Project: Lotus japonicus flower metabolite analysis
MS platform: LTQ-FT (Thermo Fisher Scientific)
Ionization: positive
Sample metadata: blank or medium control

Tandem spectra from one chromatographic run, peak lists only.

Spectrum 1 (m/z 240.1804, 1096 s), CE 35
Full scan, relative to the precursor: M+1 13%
x:195.0813 height:100.00; x:196.0634 height:5.22

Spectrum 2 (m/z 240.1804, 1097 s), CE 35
x:195.0145 height:100.00; x:196.0736 height:6.02

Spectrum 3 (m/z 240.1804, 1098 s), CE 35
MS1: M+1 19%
x:195.1136 height:100.00

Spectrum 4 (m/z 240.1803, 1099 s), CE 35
x:195.1102 height:100.00; x:196.1074 height:4.63

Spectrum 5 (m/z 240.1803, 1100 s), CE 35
x:195.0653 height:100.00; x:196.0874 height:5.65

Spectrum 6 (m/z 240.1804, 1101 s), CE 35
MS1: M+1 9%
x:195.1377 height:100.00; x:196.2172 height:6.94

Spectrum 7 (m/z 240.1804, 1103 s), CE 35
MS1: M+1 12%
x:195.1397 height:100.00; x:196.1751 height:7.62

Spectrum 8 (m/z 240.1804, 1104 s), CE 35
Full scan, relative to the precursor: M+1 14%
x:195.1282 height:100.00; x:196.1118 height:6.24

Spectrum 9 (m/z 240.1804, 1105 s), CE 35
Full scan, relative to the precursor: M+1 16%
x:195.0567 height:100.00; x:196.1915 height:4.25

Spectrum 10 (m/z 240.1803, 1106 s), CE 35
x:195.0615 height:100.00; x:196.0708 height:5.82

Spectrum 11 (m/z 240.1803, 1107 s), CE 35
x:195.1217 height:100.00; x:196.0904 height:6.54

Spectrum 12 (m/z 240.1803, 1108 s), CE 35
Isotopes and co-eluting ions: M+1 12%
x:195.0713 height:100.00; x:196.0864 height:6.36

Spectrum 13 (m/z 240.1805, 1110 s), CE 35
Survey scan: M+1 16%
x:195.0499 height:100.00; x:196.1973 height:6.32

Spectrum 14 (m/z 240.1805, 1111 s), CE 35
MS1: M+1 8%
x:195.0836 height:100.00; x:196.1885 height:7.09

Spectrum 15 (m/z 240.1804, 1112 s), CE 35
x:195.0659 height:100.00; x:196.0622 height:5.04

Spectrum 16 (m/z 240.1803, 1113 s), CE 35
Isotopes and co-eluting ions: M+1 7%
x:195.1265 height:100.00; x:196.1827 height:6.23

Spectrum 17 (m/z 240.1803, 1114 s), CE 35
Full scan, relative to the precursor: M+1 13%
x:195.1358 height:100.00; x:196.1367 height:5.85

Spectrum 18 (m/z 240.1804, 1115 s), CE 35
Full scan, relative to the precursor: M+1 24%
x:195.0743 height:100.00; x:196.0923 height:6.47

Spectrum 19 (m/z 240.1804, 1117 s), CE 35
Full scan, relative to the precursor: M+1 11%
x:195.0459 height:100.00; x:196.0642 height:5.27

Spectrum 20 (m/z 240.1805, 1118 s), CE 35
x:195.0810 height:100.00; x:196.1869 height:6.08

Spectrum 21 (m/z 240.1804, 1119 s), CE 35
x:195.1058 height:100.00; x:196.1700 height:6.52

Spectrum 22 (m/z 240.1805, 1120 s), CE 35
x:195.0710 height:100.00; x:196.1828 height:6.91

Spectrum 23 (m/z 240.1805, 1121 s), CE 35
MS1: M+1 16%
x:195.1009 height:100.00; x:196.1958 height:6.23

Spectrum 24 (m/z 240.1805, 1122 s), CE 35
x:195.0739 height:100.00; x:196.0957 height:5.11

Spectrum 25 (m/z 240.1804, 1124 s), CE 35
x:195.0733 height:100.00; x:196.2084 height:6.63

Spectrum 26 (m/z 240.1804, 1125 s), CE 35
x:195.1077 height:100.00; x:196.0721 height:5.73

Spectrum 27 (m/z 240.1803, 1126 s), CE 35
x:195.0917 height:100.00; x:196.1763 height:6.92

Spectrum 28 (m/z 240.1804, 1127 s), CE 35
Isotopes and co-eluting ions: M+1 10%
x:195.0843 height:100.00; x:196.1814 height:4.92

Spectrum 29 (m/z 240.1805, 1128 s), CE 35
x:195.1143 height:100.00; x:196.1921 height:4.46

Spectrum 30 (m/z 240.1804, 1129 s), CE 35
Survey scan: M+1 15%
x:195.1005 height:100.00; x:196.0791 height:4.72

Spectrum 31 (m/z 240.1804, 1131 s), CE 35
x:195.0845 height:100.00; x:196.0835 height:4.50

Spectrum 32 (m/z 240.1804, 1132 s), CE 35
x:195.0618 height:100.00; x:196.1346 height:5.44

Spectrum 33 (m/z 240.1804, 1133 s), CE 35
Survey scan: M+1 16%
x:195.0870 height:100.00; x:196.1580 height:6.10

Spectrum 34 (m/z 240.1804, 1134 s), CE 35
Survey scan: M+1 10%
x:195.0940 height:100.00; x:196.0928 height:6.42

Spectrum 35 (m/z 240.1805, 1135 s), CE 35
x:195.0390 height:100.00; x:196.0597 height:7.49

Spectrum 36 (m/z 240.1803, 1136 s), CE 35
x:195.0379 height:100.00; x:196.1979 height:3.37

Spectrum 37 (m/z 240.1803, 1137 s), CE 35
x:195.1041 height:100.00; x:196.1201 height:5.11

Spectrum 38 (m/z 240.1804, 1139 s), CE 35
x:195.1123 height:100.00; x:196.1031 height:4.46

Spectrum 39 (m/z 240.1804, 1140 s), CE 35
x:195.1144 height:100.00; x:196.0726 height:5.51

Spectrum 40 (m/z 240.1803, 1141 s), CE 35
x:195.1084 height:100.00; x:196.1580 height:5.50

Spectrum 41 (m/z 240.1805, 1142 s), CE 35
x:195.1195 height:100.00; x:196.0951 height:5.73

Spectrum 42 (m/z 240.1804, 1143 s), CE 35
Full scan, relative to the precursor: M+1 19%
x:195.0714 height:100.00; x:196.1224 height:7.00

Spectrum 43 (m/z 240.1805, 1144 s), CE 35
x:195.1189 height:100.00; x:196.0752 height:5.08

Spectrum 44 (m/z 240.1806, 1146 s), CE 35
x:195.1108 height:100.00; x:196.1890 height:5.53

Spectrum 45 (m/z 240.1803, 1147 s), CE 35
x:195.0863 height:100.00; x:196.1703 height:6.02

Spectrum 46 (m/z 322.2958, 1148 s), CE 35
x:149.0858 height:5.48; x:191.0242 height:5.10; x:209.0610 height:5.51;
x:226.9142 height:5.80; x:250.2376 height:4.85; x:268.2177 height:100.00;
x:274.9145 height:14.78; x:276.1118 height:13.26; x:276.9931 height:14.88;
x:279.2780 height:7.78; x:280.1517 height:18.46; x:280.9630 height:23.55;
x:282.0537 height:12.15; x:287.0941 height:7.19; x:298.9686 height:6.73;
x:303.0267 height:11.83; x:303.9244 height:8.40; x:305.0845 height:12.12

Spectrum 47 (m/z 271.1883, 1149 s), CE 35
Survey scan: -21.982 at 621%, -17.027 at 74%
x:126.9503 height:12.63; x:134.9585 height:17.91; x:147.1085 height:6.06;
x:197.0804 height:8.80; x:203.0256 height:5.26; x:210.8576 height:12.15;
x:223.1131 height:7.31; x:223.9556 height:10.04; x:224.9896 height:24.13;
x:229.0559 height:38.84; x:230.0820 height:37.35; x:230.9233 height:100.00;
x:241.9021 height:9.26; x:246.7932 height:10.94; x:252.0306 height:24.37;
x:253.0536 height:41.99; x:254.1301 height:21.84; x:255.1441 height:27.71

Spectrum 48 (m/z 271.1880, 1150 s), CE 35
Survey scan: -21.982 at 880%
x:127.0506 height:15.36; x:135.0546 height:7.93; x:147.0480 height:9.16;
x:155.0464 height:4.43; x:210.9190 height:7.79; x:225.0518 height:25.98;
x:226.1416 height:11.03; x:227.1391 height:5.43; x:229.0418 height:54.59;
x:230.1122 height:35.11; x:230.9346 height:100.00; x:235.1580 height:5.18;
x:243.1217 height:9.95; x:250.8623 height:5.66; x:252.0345 height:15.39;
x:253.0914 height:54.83; x:254.2184 height:16.43; x:255.0224 height:4.34

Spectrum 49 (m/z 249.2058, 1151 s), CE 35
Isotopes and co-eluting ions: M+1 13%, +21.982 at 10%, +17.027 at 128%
x:101.0313 height:5.53; x:114.9943 height:33.67; x:116.0541 height:4.15;
x:117.0057 height:12.72; x:173.0139 height:100.00; x:173.9980 height:10.46;
x:174.8947 height:8.57; x:230.9812 height:4.00

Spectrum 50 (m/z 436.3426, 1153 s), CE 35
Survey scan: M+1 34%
x:390.9384 height:100.00; x:391.9960 height:8.76

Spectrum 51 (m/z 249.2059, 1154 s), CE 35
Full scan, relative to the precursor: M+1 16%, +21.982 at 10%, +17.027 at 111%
x:101.0702 height:5.42; x:114.9744 height:35.11; x:117.0533 height:11.94;
x:172.9661 height:100.00; x:173.9927 height:11.78; x:174.9532 height:6.75;
x:205.0286 height:3.23; x:230.9613 height:4.61

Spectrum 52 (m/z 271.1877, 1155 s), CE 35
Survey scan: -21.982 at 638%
x:134.9925 height:18.38; x:147.1469 height:9.91; x:170.0042 height:7.93;
x:176.9714 height:6.87; x:190.1482 height:6.93; x:208.2276 height:6.32;
x:224.0423 height:11.32; x:225.0310 height:46.36; x:226.1306 height:17.32;
x:227.2072 height:7.04; x:229.0473 height:38.72; x:229.9095 height:45.43;
x:230.8617 height:100.00; x:238.7321 height:8.70; x:252.0643 height:17.74;
x:253.0565 height:97.75; x:254.1570 height:12.78; x:255.0207 height:16.53

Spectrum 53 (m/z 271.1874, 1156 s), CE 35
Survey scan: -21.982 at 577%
x:130.1550 height:10.57; x:133.0985 height:8.00; x:134.9882 height:17.65;
x:201.1968 height:9.52; x:203.0852 height:6.76; x:212.1784 height:6.03;
x:213.2063 height:10.97; x:215.1165 height:11.06; x:224.0964 height:8.89;
x:225.1087 height:45.87; x:225.9313 height:19.06; x:227.0474 height:7.71;
x:228.9427 height:58.50; x:229.9219 height:40.80; x:230.9937 height:100.00;
x:252.2190 height:14.47; x:253.1012 height:78.27; x:254.1433 height:22.72

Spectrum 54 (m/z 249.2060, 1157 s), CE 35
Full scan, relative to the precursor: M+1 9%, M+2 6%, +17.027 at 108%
x:100.9788 height:5.17; x:114.9795 height:35.69; x:117.0760 height:13.71;
x:173.0140 height:100.00; x:174.0258 height:12.65; x:174.9799 height:7.61;
x:231.0395 height:3.76

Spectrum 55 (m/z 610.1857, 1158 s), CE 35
x:221.1979 height:6.28; x:266.9438 height:18.07; x:281.0283 height:8.54;
x:282.0821 height:3.39; x:284.9796 height:4.56; x:354.9810 height:100.00;
x:355.9773 height:27.00; x:370.7876 height:3.11; x:415.0309 height:3.67

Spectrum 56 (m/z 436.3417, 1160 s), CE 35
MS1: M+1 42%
x:390.9735 height:100.00; x:392.0262 height:21.18

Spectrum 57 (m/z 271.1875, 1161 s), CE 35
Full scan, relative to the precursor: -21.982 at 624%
x:126.8953 height:6.30; x:135.0670 height:4.93; x:154.8871 height:13.96;
x:214.1817 height:5.14; x:224.0219 height:9.06; x:225.0403 height:42.29;
x:226.1610 height:15.28; x:227.1651 height:13.32; x:228.8725 height:69.63;
x:229.9772 height:48.63; x:230.9645 height:100.00; x:234.9920 height:5.09;
x:242.2545 height:7.80; x:247.9673 height:4.81; x:250.0620 height:11.40;
x:253.1810 height:68.16; x:254.1477 height:9.95; x:255.1075 height:16.19

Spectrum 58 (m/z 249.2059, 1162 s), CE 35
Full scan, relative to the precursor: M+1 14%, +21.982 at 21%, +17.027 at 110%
x:101.0642 height:7.21; x:114.9532 height:29.64; x:117.0288 height:11.27;
x:173.0081 height:100.00; x:174.0384 height:12.87; x:175.1122 height:7.82;
x:230.9743 height:5.17

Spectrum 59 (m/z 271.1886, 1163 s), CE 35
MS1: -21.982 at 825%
x:85.0771 height:10.94; x:126.9969 height:10.27; x:141.1431 height:6.38;
x:147.0858 height:12.30; x:155.1083 height:9.46; x:197.0043 height:8.04;
x:225.2254 height:23.68; x:226.2224 height:8.86; x:228.9373 height:57.76;
x:229.9502 height:40.77; x:230.9424 height:100.00; x:235.2354 height:11.32;
x:239.1805 height:11.45; x:246.8023 height:14.48; x:253.0645 height:98.49;
x:254.0137 height:27.15; x:255.2125 height:22.40; x:271.1920 height:11.19

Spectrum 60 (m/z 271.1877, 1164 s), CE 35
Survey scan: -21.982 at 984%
x:135.0875 height:5.49; x:163.0144 height:7.45; x:169.0866 height:6.48;
x:202.7687 height:5.45; x:224.0799 height:6.18; x:225.0897 height:26.83;
x:225.9104 height:6.30; x:227.1765 height:8.97; x:228.0553 height:10.88;
x:229.0141 height:36.60; x:229.9583 height:28.44; x:230.9029 height:100.00;
x:235.2256 height:5.96; x:243.1189 height:5.11; x:246.8691 height:11.16;
x:253.2168 height:65.77; x:254.1700 height:8.83; x:255.2053 height:9.42
